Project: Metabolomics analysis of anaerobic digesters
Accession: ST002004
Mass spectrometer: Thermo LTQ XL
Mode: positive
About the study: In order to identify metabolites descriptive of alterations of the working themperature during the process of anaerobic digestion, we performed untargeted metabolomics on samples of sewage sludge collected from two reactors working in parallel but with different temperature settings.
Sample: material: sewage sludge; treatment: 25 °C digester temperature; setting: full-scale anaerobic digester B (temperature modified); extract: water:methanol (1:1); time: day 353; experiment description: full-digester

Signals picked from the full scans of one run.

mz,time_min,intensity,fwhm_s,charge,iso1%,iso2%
59.060,5.65,3.5e5,6,-,-,-
179.972,5.65,1.4e4,14,-,-,-
112.895,5.65,1.2e4,18,-,-,-
59.060,5.68,3.5e5,5,-,-,-
368.028,5.68,1.3e4,57,-,-,-
406.202,5.68,1.2e4,46,-,-,-
89.079,5.68,9.4e3,24,-,-,-
138.049,5.68,8.0e3,18,-,-,-
291.272,5.68,7.2e3,30,-,-,-
388.253,5.70,4.4e4,48,1,23,-
286.108,5.70,1.9e4,15,-,-,-
308.170,5.70,9.1e3,16,-,-,-
89.034,5.70,8.2e3,15,-,-,-
177.032,5.71,9.5e4,34,-,-,-
326.068,5.71,1.1e4,7,-,-,-
114.091,5.71,1.0e4,10,-,-,-
223.038,5.71,9.9e3,34,-,-,-
113.070,5.74,1.9e4,18,-,-,-
307.036,5.74,1.4e4,30,-,-,-
120.966,5.74,7.7e3,23,-,-,-
60.044,5.76,3.7e5,11,-,-,-
269.080,5.76,7.4e4,62,-,-,-
409.182,5.76,1.1e4,14,-,-,-
228.195,5.76,8.4e3,27,-,-,-
64.016,5.76,7.9e3,15,-,-,-
325.072,5.77,1.2e4,9,-,-,-
397.294,5.77,9.8e3,42,-,-,-
286.120,5.79,2.1e4,28,-,-,-
145.097,5.79,1.1e4,47,-,-,-
70.048,5.80,1.4e4,24,-,-,-
210.079,5.80,9.4e3,52,-,-,-
286.130,5.80,7.2e3,5,-,-,-
288.117,5.82,1.5e4,21,-,-,-
371.298,5.82,1.4e4,8,-,-,-
104.992,5.82,1.1e4,23,-,-,-
131.081,5.82,8.7e3,55,-,-,-
269.100,5.82,7.8e3,8,-,-,-
83.060,5.83,4.0e4,82,-,-,-
386.238,5.83,1.9e4,17,-,-,-
571.219,5.83,9.8e3,28,-,-,-
240.064,5.83,8.0e3,41,-,-,-
112.050,5.85,3.8e4,9,-,-,-
289.113,5.85,9.9e3,23,-,-,-
60.044,5.86,3.7e5,13,-,-,-
177.032,5.86,8.8e4,24,-,-,-
130.158,5.86,4.0e4,57,-,-,-
105.042,5.86,2.5e4,11,-,-,-
165.109,5.86,1.3e4,13,-,-,-
127.086,5.86,1.2e4,8,-,-,-
319.226,5.86,1.1e4,23,-,-,-
553.208,5.89,1.3e4,35,-,-,-
100.112,5.89,7.3e3,10,-,-,-
146.980,5.93,4.5e4,45,-,-,-
287.116,5.94,1.6e5,51,-,-,-
284.222,5.94,9.2e3,34,-,-,-
228.195,5.94,9.2e3,16,-,-,-
356.352,5.94,8.6e3,18,-,-,-
182.948,5.96,1.8e4,28,-,-,-
214.988,5.96,9.6e3,32,-,-,-
141.066,5.96,8.1e3,7,-,-,-
112.050,5.97,2.3e5,5,-,-,-
144.982,5.97,1.2e5,36,-,-,-
325.072,5.97,1.7e4,13,-,-,-
140.001,5.99,1.9e4,30,-,-,-
308.170,5.99,8.3e3,4,-,-,-
546.399,5.99,7.9e3,20,-,-,-
172.152,5.99,7.6e3,23,-,-,-
330.336,6.00,1.5e4,28,-,-,-
288.117,6.00,1.5e4,12,-,-,-
113.045,6.00,7.7e3,28,-,-,-
267.171,6.00,7.4e3,36,-,-,-
60.044,6.02,2.9e5,5,-,-,-
288.110,6.02,8.5e4,52,-,-,-
515.243,6.02,1.9e4,12,-,-,-
286.107,6.02,1.3e4,8,-,-,-
81.987,6.03,5.7e4,36,-,-,-
65.019,6.03,1.1e4,12,-,-,-
200.023,6.03,8.6e3,17,-,-,-
166.072,6.03,8.5e3,14,-,-,-
286.098,6.05,7.2e3,17,-,-,-
83.060,6.06,4.2e4,9,-,-,-
181.028,6.08,1.9e4,13,-,-,-
286.128,6.08,1.1e4,14,-,-,-
165.109,6.09,2.7e4,11,-,-,-
516.247,6.09,7.8e3,15,-,-,-
286.107,6.11,2.0e4,11,-,-,-
404.249,6.11,1.7e4,21,-,-,-
328.321,6.11,1.7e4,41,-,-,-
230.247,6.11,1.1e4,25,-,-,-
113.070,6.12,2.5e4,34,-,-,-
99.055,6.12,1.1e4,18,-,-,-
89.079,6.12,8.2e3,8,-,-,-
324.069,6.14,2.3e5,37,1,7,9
268.097,6.14,1.9e4,19,-,-,-
198.922,6.14,1.2e4,28,-,-,-
303.308,6.14,1.1e4,43,-,-,-
391.224,6.14,9.0e3,33,-,-,-
214.989,6.14,7.9e3,27,-,-,-
95.024,6.14,7.3e3,13,-,-,-
258.242,6.15,1.8e4,29,-,-,-
